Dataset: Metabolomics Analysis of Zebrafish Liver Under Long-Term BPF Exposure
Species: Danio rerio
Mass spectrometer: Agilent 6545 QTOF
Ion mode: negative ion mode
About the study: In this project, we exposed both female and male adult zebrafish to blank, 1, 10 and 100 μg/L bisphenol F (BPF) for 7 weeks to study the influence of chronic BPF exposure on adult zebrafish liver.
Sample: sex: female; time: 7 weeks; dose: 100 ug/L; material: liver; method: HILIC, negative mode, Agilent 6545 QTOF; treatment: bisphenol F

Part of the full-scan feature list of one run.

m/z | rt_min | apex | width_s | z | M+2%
115.1 | 1.29 | 2.4e3 | 5 | - | -
134.0 | 1.29 | 1.7e3 | 3 | - | -
101.1 | 1.29 | 1.0e3 | 4 | - | -
238.1 | 1.29 | 7.7e2 | 6 | - | -
75.0 | 1.29 | 7.4e2 | 43 | - | -
123.9 | 1.31 | 9.0e2 | 20 | - | -
125.9 | 1.31 | 6.4e2 | 23 | - | -
194.9 | 1.33 | 7.4e2 | 5 | - | -
89.0 | 1.33 | 6.8e2 | 6 | - | -
215.0 | 1.33 | 4.5e2 | 10 | - | -
84.0 | 1.34 | 1.8e3 | 17 | - | -
169.1 | 1.34 | 1.1e3 | 11 | - | -
184.1 | 1.34 | 5.4e2 | 9 | - | -
140.1 | 1.34 | 4.5e2 | 8 | - | -
214.0 | 1.36 | 7.4e2 | 9 | - | -
208.9 | 1.36 | 6.4e2 | 19 | - | -
343.1 | 1.36 | 4.2e2 | 7 | - | -
173.0 | 1.38 | 2.7e3 | 13 | - | -
705.3 | 1.38 | 2.0e3 | 10 | 1 | 16
194.9 | 1.38 | 1.2e3 | 6 | - | -
173.0 | 1.38 | 4.0e2 | 6 | - | -
560.9 | 1.41 | 6.7e2 | 22 | - | -
105.9 | 1.43 | 6.1e2 | 16 | - | -
339.9 | 1.49 | 1.7e3 | 39 | - | -
337.9 | 1.51 | 4.7e3 | 37 | - | -
336.9 | 1.51 | 3.6e2 | 22 | - | -
272.9 | 1.54 | 4.5e2 | 17 | - | -
75.0 | 1.56 | 4.6e2 | 8 | - | -
194.9 | 1.59 | 1.4e3 | 22 | - | -
101.0 | 1.69 | 1.5e3 | 16 | - | -
199.0 | 1.69 | 6.8e2 | 11 | - | -
868.6 | 1.69 | 4.5e2 | 11 | - | -
866.5 | 1.71 | 1.8e3 | 11 | - | -
311.2 | 1.71 | 1.6e3 | 28 | 1 | -
258.9 | 1.71 | 8.9e2 | 11 | - | -
293.2 | 1.71 | 8.1e2 | 19 | - | -
136.0 | 1.71 | 7.3e2 | 14 | - | -
339.2 | 1.71 | 6.7e2 | 39 | - | -
213.1 | 1.71 | 6.4e2 | 9 | - | -
256.1 | 1.71 | 4.4e2 | 20 | - | -
